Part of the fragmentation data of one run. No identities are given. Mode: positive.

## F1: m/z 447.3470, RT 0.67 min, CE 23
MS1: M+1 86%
83.051  100, 91.017  91, 148.868  97, 227.829  92, 407.915  82

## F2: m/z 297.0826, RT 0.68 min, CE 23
76.497  84, 78.660  91, 139.225  90, 202.040  95, 245.186  100

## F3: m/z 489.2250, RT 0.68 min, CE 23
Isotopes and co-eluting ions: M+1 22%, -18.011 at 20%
106.099  7, 162.070  7, 170.045  7, 194.771  7, 198.886  7, 264.191  7, 281.940  7, 420.962  8, 464.206  8, 489.224  100

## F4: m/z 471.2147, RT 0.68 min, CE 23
54.925  20, 57.998  18, 82.942  21, 83.978  25, 202.066  43, 213.891  23, 471.215  100

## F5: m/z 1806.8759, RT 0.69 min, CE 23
154.080  66, 192.217  58, 202.089  100, 290.016  60, 292.713  62, 402.532  61, 535.702  61, 760.476  69, 1070.448  74, 1523.874  66

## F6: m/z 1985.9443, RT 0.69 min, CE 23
280.589  75, 281.795  65, 433.103  73, 461.075  73, 488.074  70, 873.690  73, 914.804  84, 1111.170  100

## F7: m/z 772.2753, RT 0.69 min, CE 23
107.967  84, 369.122  100, 375.166  64, 378.383  57

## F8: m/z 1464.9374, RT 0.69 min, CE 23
202.089  100, 225.904  45, 252.135  51, 265.322  50, 391.875  53, 513.907  56

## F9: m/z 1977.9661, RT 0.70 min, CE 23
170.724  60, 202.089  100, 281.998  61, 329.101  71, 844.870  70, 990.252  66, 1087.910  70, 1181.691  67, 1197.462  77, 1778.460  77

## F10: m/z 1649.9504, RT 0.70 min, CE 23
188.898  81, 190.810  80, 224.455  79, 246.503  82, 380.206  80, 394.830  81, 1566.552  100

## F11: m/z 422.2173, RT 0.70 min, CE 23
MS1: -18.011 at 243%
83.090  94, 193.149  92, 246.192  100, 258.902  94, 277.308  92, 296.724  96

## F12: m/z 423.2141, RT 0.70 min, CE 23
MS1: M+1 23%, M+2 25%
74.021  9, 160.984  8, 288.940  8, 289.149  9, 333.788  8, 423.214  100

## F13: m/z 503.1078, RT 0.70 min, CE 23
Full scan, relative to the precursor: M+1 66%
74.941  26, 149.045  26, 173.933  23, 240.794  24, 281.052  44, 299.062  100, 299.701  24, 359.027  27, 415.037  69, 503.109  28

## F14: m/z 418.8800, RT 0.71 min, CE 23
97.032  48, 102.922  41, 104.972  41, 202.066  100, 203.930  50, 217.226  44, 278.912  51

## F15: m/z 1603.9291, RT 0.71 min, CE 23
202.089  100, 229.619  72, 246.651  63, 306.296  58, 466.647  72, 942.247  67, 1533.867  76

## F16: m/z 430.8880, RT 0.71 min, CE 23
95.119  40, 202.219  36, 361.025  100

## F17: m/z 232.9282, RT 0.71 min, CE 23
92.106  55, 131.144  55, 132.864  58, 168.849  58, 202.066  100, 203.068  56

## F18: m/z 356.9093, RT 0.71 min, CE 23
216.219  91, 249.786  97, 252.093  100, 255.742  92, 262.930  94

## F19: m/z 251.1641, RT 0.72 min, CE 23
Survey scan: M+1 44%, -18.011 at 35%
55.991  18, 56.994  20, 115.045  20, 125.878  24, 135.080  46, 137.010  21, 203.085  100, 208.265  21, 251.164  73

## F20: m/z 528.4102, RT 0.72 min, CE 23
62.489  91, 74.286  87, 100.231  86, 101.847  85, 124.103  91, 125.869  100, 376.034  80

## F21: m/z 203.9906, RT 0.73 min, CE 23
51.958  16, 99.033  15, 203.991  100

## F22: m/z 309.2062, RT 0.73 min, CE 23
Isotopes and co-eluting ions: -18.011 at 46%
55.806  94, 67.786  98, 70.967  91, 77.464  94, 89.467  96, 90.636  100, 135.840  89, 198.087  91

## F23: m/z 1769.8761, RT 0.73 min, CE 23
432.315  79, 599.725  81, 971.750  76, 1378.453  100, 1679.003  82, 1706.542  78

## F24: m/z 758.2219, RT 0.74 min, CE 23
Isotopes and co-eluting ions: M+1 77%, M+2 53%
149.045  15, 221.085  13, 239.095  13, 281.051  36, 299.062  100, 355.070  48, 359.029  23, 415.037  43, 429.089  58, 503.108  58

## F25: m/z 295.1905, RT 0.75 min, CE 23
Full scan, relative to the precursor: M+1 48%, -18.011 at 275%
63.011  89, 81.000  93, 83.985  94, 86.083  88, 143.859  91, 150.985  98, 295.189  100

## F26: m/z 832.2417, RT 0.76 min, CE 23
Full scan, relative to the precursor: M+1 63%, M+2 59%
168.016  7, 235.927  8, 239.095  18, 281.051  11, 299.061  35, 307.782  7, 355.070  100, 359.030  11, 415.036  11, 429.090  21

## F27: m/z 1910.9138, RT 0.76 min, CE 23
181.714  72, 234.293  85, 268.003  80, 344.878  73, 407.516  92, 690.697  77, 697.266  68, 857.175  100

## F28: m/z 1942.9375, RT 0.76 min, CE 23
166.525  51, 202.089  100, 259.403  62, 283.875  62, 391.034  57, 407.610  56, 661.557  60, 671.010  61, 785.352  63, 1143.385  58

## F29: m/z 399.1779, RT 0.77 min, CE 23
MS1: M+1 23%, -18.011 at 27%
84.110  2, 134.117  3, 154.897  2, 240.939  2, 360.222  2, 369.003  2, 399.178  100

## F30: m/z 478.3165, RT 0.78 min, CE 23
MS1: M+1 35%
62.467  70, 77.684  77, 111.369  82, 134.065  76, 190.401  71, 231.448  100, 277.665  82, 302.133  67, 302.158  71

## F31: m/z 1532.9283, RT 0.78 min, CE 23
269.879  97, 541.918  100, 1441.445  97, 1482.550  95

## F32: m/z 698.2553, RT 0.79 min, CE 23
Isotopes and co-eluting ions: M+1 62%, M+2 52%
133.955  56, 208.894  53, 221.083  62, 269.041  59, 295.104  100, 350.992  45, 359.263  55, 379.259  47, 539.157  49, 547.126  53

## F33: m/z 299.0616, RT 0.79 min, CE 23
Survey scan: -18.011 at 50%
107.997  78, 127.008  95, 299.062  100

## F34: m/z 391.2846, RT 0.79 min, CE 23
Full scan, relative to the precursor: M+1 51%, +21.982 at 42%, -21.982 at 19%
59.447  100, 69.014  76, 76.532  75, 89.045  75, 89.548  74, 96.550  74, 123.802  80, 202.302  77, 254.412  71, 363.573  85

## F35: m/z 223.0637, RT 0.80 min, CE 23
108.138  17, 113.046  13, 113.122  13, 223.064  100

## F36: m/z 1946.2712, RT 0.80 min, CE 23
158.955  62, 164.246  62, 202.066  100, 278.785  58, 280.357  56, 427.175  65, 619.133  73, 654.496  57, 1008.440  72, 1276.831  75

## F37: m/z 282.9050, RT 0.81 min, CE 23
66.892  100, 148.093  98, 270.262  87

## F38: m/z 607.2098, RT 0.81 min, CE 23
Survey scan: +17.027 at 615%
64.936  46, 72.060  44, 88.978  54, 202.089  100, 544.404  49

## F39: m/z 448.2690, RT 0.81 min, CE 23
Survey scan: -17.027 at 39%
50.899  88, 51.956  81, 57.001  100, 76.027  91, 203.002  85, 424.432  94, 428.761  87

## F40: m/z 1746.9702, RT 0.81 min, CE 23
175.857  68, 192.552  75, 199.716  80, 384.058  71, 728.890  67, 1256.877  81, 1304.626  100, 1328.978  84

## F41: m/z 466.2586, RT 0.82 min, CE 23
50.486  85, 65.381  86, 68.118  94, 110.948  85, 115.735  86, 121.827  100, 139.071  92, 169.267  87, 268.473  95, 380.636  86

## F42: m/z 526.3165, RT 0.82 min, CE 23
73.106  88, 119.055  91, 247.978  83, 452.338  100, 488.541  79

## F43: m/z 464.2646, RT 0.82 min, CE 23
57.045  84, 62.168  72, 62.828  79, 67.218  86, 69.026  89, 105.769  78, 114.703  100, 117.357  79, 253.456  92

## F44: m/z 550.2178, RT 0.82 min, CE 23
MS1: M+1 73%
154.963  91, 196.053  100, 343.407  84, 442.334  85, 464.393  100

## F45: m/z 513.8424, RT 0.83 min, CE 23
202.066  92, 202.089  100, 215.275  49, 239.943  48, 331.412  53, 335.803  54, 483.397  55, 489.269  48

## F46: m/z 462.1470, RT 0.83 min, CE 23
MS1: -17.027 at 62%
55.132  78, 61.866  79, 68.613  94, 75.096  80, 114.574  85, 152.750  83, 214.552  78, 268.057  100, 424.803  80

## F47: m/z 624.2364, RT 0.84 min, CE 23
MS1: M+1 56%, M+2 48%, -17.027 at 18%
202.066  100, 230.057  50, 239.095  90, 295.105  75

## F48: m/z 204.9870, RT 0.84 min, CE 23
88.978  27, 128.847  13, 174.960  12, 204.987  100

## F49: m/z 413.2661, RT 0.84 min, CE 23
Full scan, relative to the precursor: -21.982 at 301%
170.135  17, 200.090  19, 202.089  37, 258.784  19, 292.229  20, 339.388  17, 413.266  100

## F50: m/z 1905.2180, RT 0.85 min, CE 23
185.316  88, 185.574  92, 200.799  85, 412.645  85, 558.716  82, 628.903  95, 1120.616  100, 1393.208  89, 1704.929  90

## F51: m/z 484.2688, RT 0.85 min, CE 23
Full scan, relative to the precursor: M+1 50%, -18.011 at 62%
53.221  43, 54.833  36, 72.432  39, 74.596  35, 96.063  38, 120.282  37, 156.758  45, 202.066  85, 240.548  40, 484.276  100

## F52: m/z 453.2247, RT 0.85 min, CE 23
86.946  27, 117.864  22, 181.034  25, 289.172  25, 352.682  27, 369.674  27, 453.225  100

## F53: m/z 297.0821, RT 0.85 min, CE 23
65.984  62, 104.039  56, 148.858  59, 151.174  48, 202.089  100

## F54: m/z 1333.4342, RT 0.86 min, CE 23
154.912  60, 202.089  100, 627.714  79

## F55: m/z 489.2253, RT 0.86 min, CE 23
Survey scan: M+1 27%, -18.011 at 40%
93.067  8, 104.124  7, 111.018  6, 202.066  13, 206.211  7, 267.267  8, 400.985  9, 489.226  100

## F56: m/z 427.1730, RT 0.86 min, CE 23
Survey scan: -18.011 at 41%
74.069  25, 202.089  45, 289.247  24, 427.173  100

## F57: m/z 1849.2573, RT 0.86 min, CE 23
206.277  79, 228.921  83, 254.633  79, 266.338  84, 432.863  82, 528.057  88, 728.062  81, 1053.172  82, 1612.006  86, 1764.005  100

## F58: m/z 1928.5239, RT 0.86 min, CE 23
176.859  54, 202.089  100, 228.627  50, 416.206  50, 683.072  52, 794.192  64, 1104.067  58, 1400.177  61, 1570.399  58, 1904.457  67

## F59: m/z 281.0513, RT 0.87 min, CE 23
65.225  52, 66.834  46, 87.204  50, 114.931  44, 119.228  57, 125.508  48, 141.577  47, 184.056  45, 193.335  46, 281.051  100

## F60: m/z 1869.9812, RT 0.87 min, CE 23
197.671  75, 221.461  75, 398.903  100, 638.465  79, 707.030  76, 932.602  80, 957.914  77, 1261.942  86, 1297.715  87

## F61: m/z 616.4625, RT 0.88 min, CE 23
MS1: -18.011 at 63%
71.059  88, 87.045  98, 157.856  84, 203.071  89, 348.107  100

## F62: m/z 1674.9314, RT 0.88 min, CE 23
203.069  95, 329.123  91, 624.629  81, 764.085  100, 933.211  91, 1015.962  80

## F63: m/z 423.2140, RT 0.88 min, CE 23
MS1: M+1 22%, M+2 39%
59.404  8, 59.450  9, 60.859  8, 61.710  8, 85.647  8, 100.203  9, 205.297  7, 220.222  8, 263.857  8, 423.214  100

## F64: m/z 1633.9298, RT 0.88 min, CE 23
261.410  79, 383.913  96, 938.875  81, 988.164  85, 1068.667  90, 1225.404  87, 1346.589  100, 1371.206  81, 1571.480  90, 1606.875  96

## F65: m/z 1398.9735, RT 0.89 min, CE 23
275.342  80, 282.983  74, 644.302  87, 1087.048  100, 1178.212  84

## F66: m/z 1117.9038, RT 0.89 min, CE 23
186.999  53, 202.089  100, 446.828  59, 610.805  59, 950.805  57

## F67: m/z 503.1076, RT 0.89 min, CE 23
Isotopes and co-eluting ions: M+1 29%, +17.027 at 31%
62.947  27, 74.919  32, 118.854  29, 202.089  54, 281.051  35, 299.062  100, 342.235  27, 410.336  31, 415.036  76, 458.111  30

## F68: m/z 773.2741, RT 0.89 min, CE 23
88.978  100, 164.863  84, 164.903  93, 222.126  82, 296.954  82, 313.112  81

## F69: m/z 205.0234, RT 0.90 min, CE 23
56.974  12, 88.978  24, 95.023  12, 195.229  12, 205.023  100

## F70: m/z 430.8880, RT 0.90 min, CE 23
73.047  26, 83.957  26, 104.127  26, 195.774  27, 202.066  52, 222.952  30, 361.026  100, 367.996  30

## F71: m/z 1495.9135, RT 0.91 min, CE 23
202.066  100, 509.882  50, 553.099  58, 578.955  49, 607.895  55, 675.435  51, 688.746  63, 733.602  46, 742.144  49, 1111.956  59

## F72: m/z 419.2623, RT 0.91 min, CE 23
52.040  85, 90.090  92, 104.021  100, 106.120  83, 205.241  81

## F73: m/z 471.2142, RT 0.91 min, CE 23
113.879  22, 135.884  20, 152.089  19, 220.101  18, 345.896  22, 471.216  100

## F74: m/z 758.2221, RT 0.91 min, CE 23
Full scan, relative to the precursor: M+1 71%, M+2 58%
149.045  12, 221.085  15, 239.095  19, 281.051  30, 299.062  100, 355.070  49, 359.029  30, 415.037  45, 429.089  61, 503.107  59

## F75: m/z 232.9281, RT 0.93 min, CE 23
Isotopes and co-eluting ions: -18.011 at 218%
158.038  100

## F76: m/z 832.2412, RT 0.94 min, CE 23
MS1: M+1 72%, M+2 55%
107.967  16, 202.066  21, 221.085  26, 239.096  13, 281.052  19, 299.062  36, 311.765  12, 355.070  100, 429.089  17, 530.134  12

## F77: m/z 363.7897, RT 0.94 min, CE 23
202.066  100, 246.103  54, 271.974  50, 326.264  53

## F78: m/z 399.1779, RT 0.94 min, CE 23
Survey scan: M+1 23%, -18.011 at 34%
108.086  2, 149.191  2, 150.855  2, 160.806  2, 177.989  3, 186.816  2, 271.110  3, 317.268  3, 387.377  2, 399.178  100

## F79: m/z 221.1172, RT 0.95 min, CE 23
57.052  5, 90.977  21, 97.103  5, 130.937  5, 176.933  5, 193.124  6, 221.117  100

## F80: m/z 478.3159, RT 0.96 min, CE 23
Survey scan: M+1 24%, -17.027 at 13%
66.937  90, 68.945  89, 71.016  85, 71.992  84, 81.981  80, 96.099  93, 137.019  100, 179.112  82, 214.771  88, 284.285  82

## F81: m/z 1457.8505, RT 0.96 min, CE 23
202.089  100, 219.274  51, 224.904  46, 401.401  45, 495.141  52, 505.024  46, 542.829  47, 565.470  45, 665.933  49, 989.151  50

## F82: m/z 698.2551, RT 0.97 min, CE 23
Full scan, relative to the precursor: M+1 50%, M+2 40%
80.929  41, 105.848  35, 141.856  32, 239.096  67, 295.103  100, 300.936  34, 369.123  56, 520.342  42

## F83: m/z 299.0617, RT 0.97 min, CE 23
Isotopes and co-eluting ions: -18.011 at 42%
50.013  54, 96.041  51, 202.089  100, 299.061  65

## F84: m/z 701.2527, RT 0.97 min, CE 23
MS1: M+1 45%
77.903  65, 140.953  60, 202.066  100, 331.146  65, 339.156  65, 449.518  59, 507.136  67

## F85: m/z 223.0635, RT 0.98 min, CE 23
58.904  13, 77.035  13, 78.970  12, 135.080  13, 142.026  15, 223.064  100

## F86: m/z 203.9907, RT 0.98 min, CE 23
138.174  14, 185.906  16, 203.991  100

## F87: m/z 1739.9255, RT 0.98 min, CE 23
171.619  72, 175.601  77, 347.850  86, 541.977  90, 543.768  82, 696.278  100, 700.942  79, 1202.187  97, 1696.973  98

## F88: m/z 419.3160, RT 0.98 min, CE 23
63.973  80, 83.093  90, 119.950  82, 160.053  82, 325.729  93, 335.202  81, 335.377  100, 337.015  90

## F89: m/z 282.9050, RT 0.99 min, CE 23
69.053  79, 70.877  100, 132.953  79

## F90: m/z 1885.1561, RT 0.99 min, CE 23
166.432  47, 176.830  50, 202.089  100, 238.083  55, 255.991  51, 279.256  53, 319.008  49, 408.069  51, 539.681  60, 816.684  60

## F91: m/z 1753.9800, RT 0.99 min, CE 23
165.162  55, 170.177  53, 202.066  100, 220.551  55, 247.726  55, 338.146  57, 483.182  65, 558.039  70, 631.595  60, 731.900  56

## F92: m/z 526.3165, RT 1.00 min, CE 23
137.892  96, 158.867  84, 215.855  91, 278.271  100

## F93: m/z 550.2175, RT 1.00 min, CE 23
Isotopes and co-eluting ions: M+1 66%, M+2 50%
60.979  95, 89.886  96, 118.965  97, 189.896  94, 508.322  100

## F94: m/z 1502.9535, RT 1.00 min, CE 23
170.742  88, 181.281  93, 197.713  87, 239.332  92, 326.609  95, 413.940  100

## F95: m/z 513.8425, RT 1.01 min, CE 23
87.113  51, 88.967  48, 202.066  100, 249.722  53, 349.813  55

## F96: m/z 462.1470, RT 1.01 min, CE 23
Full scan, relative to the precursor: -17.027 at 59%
80.012  77, 124.925  74, 357.140  100, 449.793  91

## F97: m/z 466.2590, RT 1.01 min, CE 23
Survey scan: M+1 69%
53.099  98, 75.439  96, 88.447  96, 99.678  97, 114.694  95, 167.492  94, 201.386  95, 209.028  96, 326.703  100

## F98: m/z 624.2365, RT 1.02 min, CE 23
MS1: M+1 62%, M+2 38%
143.090  68, 165.015  66, 224.277  75, 230.192  57, 239.095  69, 245.910  67, 264.771  60, 295.103  100, 369.122  85, 460.704  74

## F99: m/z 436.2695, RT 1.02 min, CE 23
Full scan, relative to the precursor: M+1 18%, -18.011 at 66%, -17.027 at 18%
56.057  54, 84.978  55, 130.861  58, 202.066  100, 297.114  55, 319.216  55, 425.047  55

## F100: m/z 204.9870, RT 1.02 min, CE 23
60.000  12, 88.978  22, 128.929  12, 173.178  18, 204.987  100

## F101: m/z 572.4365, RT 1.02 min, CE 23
66.052  44, 165.210  43, 202.066  100, 352.005  55, 423.662  54

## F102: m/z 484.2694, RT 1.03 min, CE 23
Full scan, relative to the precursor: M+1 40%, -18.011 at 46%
126.101  61, 177.986  66, 300.042  70, 341.701  68, 363.691  70, 380.860  64, 484.274  100

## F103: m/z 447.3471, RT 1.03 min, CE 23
135.138  85, 149.140  100, 197.884  85, 203.202  91, 209.832  95, 334.131  84, 337.307  84, 382.089  91, 397.450  93, 401.200  85

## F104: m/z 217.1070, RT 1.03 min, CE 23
55.915  24, 73.060  22, 112.893  20, 123.011  22, 155.070  29, 174.820  21, 217.106  100

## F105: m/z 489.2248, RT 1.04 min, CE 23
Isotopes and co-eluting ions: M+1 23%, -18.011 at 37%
202.066  13, 279.963  7, 327.230  7, 409.456  8, 489.225  100

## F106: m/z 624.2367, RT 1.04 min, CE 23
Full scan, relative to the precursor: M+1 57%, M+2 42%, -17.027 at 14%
73.009  88, 146.068  95, 186.100  91, 261.129  100, 363.441  87, 379.321  87, 441.902  85, 491.753  92

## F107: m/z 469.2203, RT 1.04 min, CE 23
133.154  36, 156.837  38, 222.175  38, 310.347  44, 343.361  42, 469.219  100

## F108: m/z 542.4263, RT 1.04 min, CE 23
69.642  100, 70.856  79, 70.858  81, 71.640  87, 75.787  79, 79.333  84, 128.960  87, 184.358  85, 198.691  88, 399.382  81

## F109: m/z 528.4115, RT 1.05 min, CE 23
56.126  91, 74.810  78, 95.138  100, 123.387  87, 264.803  92

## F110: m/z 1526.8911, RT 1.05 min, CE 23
162.508  83, 191.286  81, 236.382  89, 327.475  78, 331.073  95, 385.458  75, 572.264  74, 655.474  88, 1181.212  99, 1380.224  100

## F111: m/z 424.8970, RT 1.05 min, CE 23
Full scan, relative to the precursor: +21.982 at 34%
58.899  98, 163.979  91, 223.066  100, 365.257  95, 399.252  98

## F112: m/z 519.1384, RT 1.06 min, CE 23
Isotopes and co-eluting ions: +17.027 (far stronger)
55.942  63, 248.229  62, 299.060  100, 313.269  68

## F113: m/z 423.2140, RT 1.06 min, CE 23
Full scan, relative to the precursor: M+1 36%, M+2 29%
66.016  8, 83.050  9, 202.066  18, 423.214  100

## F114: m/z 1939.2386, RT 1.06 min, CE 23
202.066  100, 238.717  53, 240.694  54, 362.262  59, 662.000  53, 700.752  50, 763.165  52, 982.594  55, 984.538  55, 1112.213  58

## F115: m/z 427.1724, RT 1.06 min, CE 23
100.969  15, 115.124  17, 255.112  17, 427.173  100

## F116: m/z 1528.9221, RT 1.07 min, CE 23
202.089  100, 229.704  68, 234.085  59, 718.845  66, 1058.810  69, 1229.769  61

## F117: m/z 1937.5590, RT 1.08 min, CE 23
152.724  86, 275.679  76, 305.384  85, 429.383  80, 664.315  79, 952.707  80, 1600.608  100

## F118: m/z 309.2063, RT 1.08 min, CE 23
59.138  99, 92.517  89, 98.862  89, 105.188  91, 127.480  85, 140.426  88, 207.214  91, 229.305  90, 266.756  100

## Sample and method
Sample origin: Homo sapiens
Mass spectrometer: Thermo Orbitrap Exploris 240
Strain: HFF-hTERT fibroblasts
Material: cultured fibroblast cells
Time: 48 hours post infection
Treatment: mock infection
Run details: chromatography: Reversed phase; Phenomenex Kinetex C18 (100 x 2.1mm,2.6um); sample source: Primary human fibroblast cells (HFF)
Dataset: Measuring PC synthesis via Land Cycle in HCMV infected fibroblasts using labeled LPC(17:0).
